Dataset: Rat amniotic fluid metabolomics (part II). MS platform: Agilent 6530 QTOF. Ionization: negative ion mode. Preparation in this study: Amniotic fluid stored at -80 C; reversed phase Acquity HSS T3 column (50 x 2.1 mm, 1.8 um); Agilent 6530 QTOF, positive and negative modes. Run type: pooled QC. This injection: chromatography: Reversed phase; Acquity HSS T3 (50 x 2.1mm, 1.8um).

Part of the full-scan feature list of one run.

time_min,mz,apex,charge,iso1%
22.74,372.901,1.3e3,-,-
22.74,441.280,1.1e3,-,-
22.74,556.338,9.7e2,-,-
22.74,518.154,9.6e2,-,-
22.75,192.929,2.3e3,-,-
22.75,394.291,1.2e3,-,-
22.75,421.329,9.3e2,-,-
22.76,242.943,4.5e3,-,-
22.76,102.933,3.2e3,-,-
22.76,102.953,2.7e3,-,-
22.76,516.156,1.4e3,-,-
22.76,508.875,1.1e3,-,-
22.76,460.220,9.7e2,-,-
22.77,304.913,1.9e3,-,-
22.77,378.919,1.5e3,-,-
22.77,138.894,1.6e3,-,-
22.77,159.947,1.4e3,-,-
22.77,353.201,1.4e3,-,-
22.77,446.212,1.3e3,-,-
22.77,494.112,9.9e2,-,-
22.78,661.524,1.4e3,1,55
22.78,675.536,1.2e3,-,-
22.78,467.157,1.2e3,-,-
22.78,802.422,1.2e3,1,58
22.78,218.955,9.7e2,-,-
22.78,539.429,9.4e2,1,54
22.79,445.207,2.1e3,-,-
22.79,440.888,1.3e3,-,-
22.79,171.138,1.2e3,-,-
22.79,474.208,1.2e3,-,-
22.79,182.899,1.0e3,-,-
22.79,446.334,9.5e2,-,-
22.80,380.272,3.1e3,-,-
22.80,537.417,1.6e3,-,-
22.80,173.958,1.3e3,-,-
22.80,148.932,9.6e2,-,-
22.81,445.332,3.1e3,1,32
22.81,457.145,9.7e2,-,-
22.81,447.201,9.3e2,-,-
22.82,406.164,1.2e3,-,-
22.82,793.371,1.2e3,-,-
22.82,539.129,1.0e3,-,-
22.82,603.370,4.2e3,1,44
22.82,731.400,2.6e3,-,-
22.82,450.165,1.8e3,-,-
22.82,725.386,1.4e3,-,-
22.82,592.413,1.1e3,-,-
22.82,464.183,1.1e3,-,-
22.82,293.196,1.0e3,-,-
22.83,400.157,4.9e3,1,38
22.83,823.632,4.1e3,1,57
22.83,312.172,4.0e3,-,-
22.83,409.167,3.5e3,1,38
22.83,315.189,3.4e3,-,-
22.83,610.390,3.3e3,1,63
22.83,291.209,3.2e3,-,-
22.83,669.429,3.2e3,-,-
22.83,115.921,3.2e3,-,-
22.83,670.431,3.2e3,-,-
22.83,684.443,3.2e3,1,62
22.83,511.472,3.1e3,1,38
22.83,811.677,2.6e3,1,50
22.83,941.636,2.5e3,1,63
22.83,390.128,2.2e3,-,-
22.83,653.391,2.2e3,-,-
22.83,652.401,2.1e3,-,-
22.83,418.160,2.0e3,1,45
22.83,879.665,1.9e3,1,62
22.83,722.439,1.8e3,-,-
22.83,681.386,1.7e3,-,-
22.83,464.179,1.6e3,-,-
22.83,502.176,1.6e3,-,-
22.83,381.106,1.6e3,-,-
22.83,372.146,1.6e3,-,-
22.83,256.378,1.5e3,-,-
22.83,449.166,1.4e3,-,-
22.83,671.421,1.3e3,-,-
22.83,659.403,1.3e3,1,36
22.83,284.876,1.3e3,-,-
22.83,848.656,1.1e3,1,71
22.83,947.655,1.1e3,1,86
22.83,935.618,1.0e3,1,73
22.83,153.869,1.0e3,-,-
22.83,683.393,1.0e3,-,-
22.83,448.155,1.0e3,-,-
22.83,891.616,9.8e2,-,-
22.83,931.604,9.4e2,-,-
22.83,215.033,9.4e2,-,-
22.84,377.143,2.4e3,1,31
22.84,387.203,2.3e3,-,-
22.84,607.468,1.9e3,1,49
22.84,726.392,1.8e3,1,73
22.84,394.136,1.8e3,-,-
22.84,585.398,1.6e3,-,-
22.84,737.423,1.5e3,1,52
22.84,732.413,1.1e3,-,-
22.85,397.235,4.8e3,-,-
22.85,383.106,3.7e3,-,-
22.85,386.193,3.2e3,-,-
22.85,459.196,3.0e3,-,-
22.85,102.937,2.9e3,-,-
22.85,605.366,2.9e3,1,43
22.85,699.351,1.0e3,-,-
22.86,385.102,3.6e3,-,-
22.86,521.167,3.0e3,-,-
22.86,467.371,2.6e3,1,26
22.86,442.167,2.0e3,-,-
22.86,799.389,1.6e3,-,-
22.86,387.100,1.6e3,-,-
22.86,397.131,1.5e3,-,-
22.86,479.082,1.4e3,-,-
22.86,527.184,1.2e3,-,-
22.86,590.505,1.2e3,-,-
22.86,481.078,1.0e3,-,-
22.87,489.114,2.2e3,-,-
22.87,471.150,2.2e3,-,-
22.87,515.147,1.9e3,-,-
22.87,511.138,1.1e3,-,-
22.87,491.109,1.0e3,-,-
22.87,469.155,1.0e3,-,-
22.87,522.181,9.4e2,-,-
22.87,384.259,4.2e3,-,-
22.87,589.151,2.2e3,-,-
22.87,443.158,2.1e3,-,-
22.87,583.135,1.6e3,-,-
22.88,373.236,2.8e3,-,-
22.88,445.203,2.4e3,-,-
22.88,651.538,2.3e3,-,-
22.89,518.152,1.1e3,-,-
22.90,267.232,2.4e3,-,-
22.90,664.438,1.8e3,-,-
22.90,621.437,1.6e3,-,-
22.90,629.387,1.2e3,-,-
22.90,504.169,1.1e3,-,-
22.91,417.224,4.9e3,-,-
22.91,400.150,4.9e3,-,-
22.91,317.225,4.9e3,1,28
22.91,665.433,4.9e3,1,38
22.91,585.487,4.7e3,1,33
22.91,382.177,4.6e3,-,-
22.91,690.451,4.4e3,1,57
22.91,410.177,4.1e3,-,-
22.91,647.452,3.3e3,1,37
22.91,655.402,2.7e3,1,43
22.91,401.171,2.6e3,-,-
22.91,646.426,2.1e3,-,-
22.91,426.175,1.8e3,-,-
22.91,379.166,1.8e3,1,23
22.91,402.153,1.8e3,-,-
22.91,423.147,1.7e3,1,37
22.91,653.471,1.7e3,-,-
22.91,444.176,1.7e3,-,-
22.91,541.163,1.7e3,-,-
22.91,609.149,1.4e3,-,-
22.91,613.522,1.4e3,1,45
22.91,563.503,1.2e3,-,-
22.91,540.151,1.0e3,-,-
22.91,751.390,1.0e3,-,-
22.91,689.431,1.0e3,-,-
22.92,547.182,2.6e3,-,-
22.92,715.444,2.4e3,1,47
22.92,468.181,1.7e3,-,-
22.92,615.169,1.4e3,-,-
22.92,396.197,1.2e3,-,-
22.92,413.117,1.2e3,-,-
22.92,783.437,1.1e3,-,-
22.92,589.161,1.1e3,-,-
22.92,537.154,1.1e3,-,-
22.92,553.197,9.6e2,-,-
22.92,384.166,9.4e2,-,-
22.92,403.306,2.5e3,-,-
22.92,395.274,2.2e3,-,-
22.92,385.256,1.5e3,-,-
22.92,677.140,1.0e3,-,-
22.93,313.182,1.8e3,-,-
22.93,284.264,1.1e3,-,-
22.94,469.167,2.0e3,1,46
22.94,447.347,1.9e3,-,-
22.94,481.328,1.5e3,1,39
22.94,486.206,1.0e3,-,-
22.95,615.537,4.5e3,1,43
22.95,677.553,4.3e3,1,50
22.95,471.160,3.3e3,1,32
22.95,337.236,3.0e3,-,-
22.95,461.219,2.8e3,1,35
22.95,389.221,2.6e3,-,-
22.95,481.193,2.1e3,-,-
22.95,315.253,2.0e3,-,-
22.95,446.210,1.4e3,-,-
22.95,450.167,1.0e3,-,-
22.95,591.177,9.7e2,-,-
22.96,826.466,1.1e3,1,72
22.97,371.236,2.3e3,-,-
22.97,477.303,3.8e3,-,-
22.97,513.280,2.7e3,1,41
22.97,474.209,1.1e3,-,-
22.98,445.208,2.6e3,-,-
22.98,449.351,1.2e3,-,-
22.98,818.439,1.2e3,1,59
22.99,473.362,1.6e3,1,39
22.99,467.195,1.5e3,-,-
22.99,816.442,1.4e3,-,-
22.99,512.202,1.4e3,-,-
22.99,159.946,1.3e3,-,-
22.99,929.543,1.0e3,1,56
23.00,417.181,2.5e3,-,-
23.00,442.200,2.0e3,-,-
23.00,407.154,2.0e3,-,-
23.00,504.173,1.6e3,-,-
23.00,393.132,1.2e3,-,-
23.00,398.182,1.0e3,-,-
23.01,516.156,2.4e3,-,-
23.01,425.363,1.7e3,1,30
23.01,518.155,1.6e3,-,-
23.01,313.176,1.5e3,-,-
23.02,593.478,2.0e3,1,40
23.02,440.889,1.5e3,-,-
23.02,506.133,1.5e3,-,-
23.02,148.932,1.3e3,-,-
23.03,102.940,3.9e3,-,-
23.03,502.177,1.8e3,-,-
23.03,504.169,1.3e3,-,-
23.04,138.895,1.8e3,-,-
23.04,180.973,1.2e3,-,-
23.04,508.877,1.1e3,-,-
23.05,129.936,2.9e3,-,-
23.05,446.905,1.2e3,-,-
23.06,110.977,9.9e2,-,-
23.06,174.868,9.3e2,-,-
23.07,295.263,1.9e3,-,-
23.07,171.138,1.5e3,-,-
23.07,425.267,2.2e3,-,-
23.07,313.173,1.4e3,-,-
23.07,379.156,1.2e3,-,-
23.07,232.916,1.1e3,-,-
23.07,505.208,1.0e3,-,-
23.08,119.908,3.0e3,-,-
23.08,205.840,1.6e3,-,-
23.08,182.900,1.5e3,-,-
23.09,102.933,3.6e3,-,-
23.09,102.953,2.6e3,-,-
23.09,227.201,1.8e3,-,-
23.09,115.954,1.2e3,-,-
23.11,172.870,1.1e3,-,-
23.12,372.901,2.0e3,-,-
23.12,481.323,1.5e3,-,-
23.12,148.934,1.2e3,-,-
23.12,132.869,2.4e3,-,-
23.12,207.836,1.5e3,-,-
23.12,352.919,9.3e2,-,-
23.13,595.493,1.2e3,1,49
23.13,165.897,1.1e3,-,-
23.13,203.886,9.9e2,-,-
23.14,911.562,1.3e3,1,72
23.17,499.173,2.1e3,1,36
23.17,424.167,1.8e3,-,-
23.17,448.189,1.3e3,-,-
23.17,403.178,4.6e3,-,-
23.17,657.504,4.0e3,1,52
23.17,404.165,3.9e3,-,-
23.17,428.189,3.5e3,-,-
23.17,409.209,2.7e3,-,-
23.17,487.227,2.4e3,1,23
23.17,543.177,2.4e3,-,-
23.17,787.462,2.3e3,1,49
23.17,101.024,2.1e3,-,-
23.17,709.453,1.9e3,1,45
23.17,913.578,1.9e3,-,-
23.17,429.193,1.8e3,-,-
23.17,889.755,1.8e3,1,66
23.17,398.216,1.8e3,-,-
23.17,498.141,1.7e3,-,-
23.17,781.446,1.6e3,1,49
23.17,725.490,1.5e3,-,-
23.17,542.164,1.5e3,-,-
23.17,663.429,1.4e3,1,52
23.17,737.448,1.2e3,1,64
23.17,477.198,1.2e3,-,-
23.17,641.454,9.6e2,-,-
23.18,413.135,4.6e3,1,26
23.18,957.739,2.7e3,1,62
23.18,437.197,2.7e3,1,42
23.18,907.727,2.3e3,1,58
23.18,471.189,2.2e3,1,29
23.18,666.451,2.2e3,1,62
23.18,393.273,2.0e3,-,-
23.18,617.192,1.8e3,-,-
23.18,440.157,1.6e3,-,-
23.18,460.173,1.6e3,-,-
23.18,405.180,1.5e3,-,-
23.18,708.463,1.5e3,-,-
23.18,567.536,1.5e3,1,44
23.18,409.140,1.5e3,-,-
23.18,855.450,1.4e3,1,51
23.18,849.435,1.2e3,-,-
23.18,932.751,1.1e3,1,63
23.18,539.171,1.1e3,-,-
23.18,777.436,9.7e2,-,-
23.18,555.214,9.4e2,-,-
23.18,647.476,9.4e2,-,-
23.19,549.196,3.3e3,1,27
23.19,446.191,2.9e3,1,32
23.19,470.199,2.6e3,-,-
23.19,379.262,2.2e3,-,-
23.19,425.160,2.2e3,-,-
23.19,517.145,2.1e3,-,-
23.19,611.167,1.5e3,-,-
23.19,507.112,1.5e3,-,-
23.19,755.412,1.2e3,1,66
23.19,519.137,1.2e3,1,54
23.19,509.110,1.1e3,-,-
23.20,381.256,1.5e3,-,-
23.20,679.156,1.1e3,-,-
23.20,435.192,1.1e3,-,-
23.22,643.276,2.7e3,1,32
23.22,581.240,2.4e3,1,36
23.22,711.174,2.3e3,1,47
23.22,605.237,1.1e3,-,-
23.23,102.939,3.8e3,-,-
23.23,423.221,2.8e3,1,26
23.23,583.257,2.7e3,1,35
23.23,153.869,1.5e3,-,-
23.23,215.033,1.3e3,-,-
23.24,173.926,4.9e3,-,-
23.24,205.840,4.1e3,-,-
23.24,102.933,4.1e3,-,-
23.24,165.894,2.9e3,-,-
23.24,207.836,2.8e3,-,-
23.24,201.889,2.7e3,-,-
23.24,149.918,1.9e3,-,-
23.24,203.885,1.9e3,-,-
23.24,142.928,1.7e3,-,-
23.24,191.862,1.3e3,-,-
23.24,459.219,1.2e3,-,-
23.24,155.867,1.1e3,-,-
23.24,193.857,1.0e3,-,-
23.24,421.410,1.0e3,-,-
23.24,145.032,9.9e2,-,-
23.25,209.834,1.4e3,-,-
23.26,321.221,1.2e3,-,-
23.26,481.214,1.1e3,-,-
23.26,395.272,1.1e3,-,-
23.26,427.279,9.6e2,-,-
23.27,311.295,4.4e3,1,31
23.27,207.923,1.0e3,-,-
23.27,481.328,1.6e3,1,50
23.27,379.269,1.6e3,1,30
23.27,260.906,9.9e2,-,-
23.30,489.219,1.1e3,-,-
23.31,297.278,1.8e3,1,26
23.32,182.900,1.5e3,-,-
23.33,446.904,9.9e2,-,-
23.34,414.888,1.0e3,-,-
23.35,102.943,3.2e3,-,-
23.36,591.390,1.4e3,-,-
23.37,335.296,2.1e3,-,-
23.37,863.559,1.6e3,-,-
23.37,184.899,1.3e3,-,-
23.37,807.499,1.1e3,-,-
23.38,385.310,2.8e3,1,35
23.40,570.844,1.0e3,-,-
23.41,440.888,1.9e3,-,-
23.41,218.953,1.2e3,-,-
23.42,102.933,3.4e3,-,-
23.43,587.412,1.3e3,-,-
23.45,172.869,1.3e3,-,-
23.46,807.504,1.3e3,-,-
23.46,929.536,1.0e3,-,-
23.46,576.860,9.3e2,-,-
23.50,148.931,1.2e3,-,-
23.51,361.311,1.9e3,1,28
23.52,218.956,1.2e3,-,-
23.52,761.544,3.3e3,1,43
23.52,378.918,2.0e3,-,-
23.53,162.933,1.1e3,-,-
23.54,888.555,1.0e3,1,58
23.56,482.876,1.0e3,-,-
23.56,300.900,9.6e2,-,-
23.57,232.916,1.3e3,-,-
23.58,102.933,3.7e3,-,-
23.58,102.953,2.8e3,-,-
23.61,173.957,2.1e3,-,-
23.61,709.501,1.7e3,1,39
23.62,166.923,1.4e3,-,-
23.62,508.876,1.6e3,-,-
23.63,102.943,2.8e3,-,-
23.63,135.899,1.3e3,-,-
23.64,372.901,1.6e3,-,-
23.64,400.334,1.5e3,1,37
23.64,148.934,1.2e3,-,-
23.65,762.568,1.2e3,1,51
23.65,381.260,9.5e2,-,-
23.66,752.544,1.3e3,1,62
23.66,792.538,1.1e3,1,45
23.66,405.296,1.1e3,-,-
23.66,414.889,1.0e3,-,-
23.67,722.497,2.9e3,1,40
23.68,102.933,3.6e3,-,-
23.68,619.287,1.1e3,-,-
23.68,570.843,9.5e2,-,-
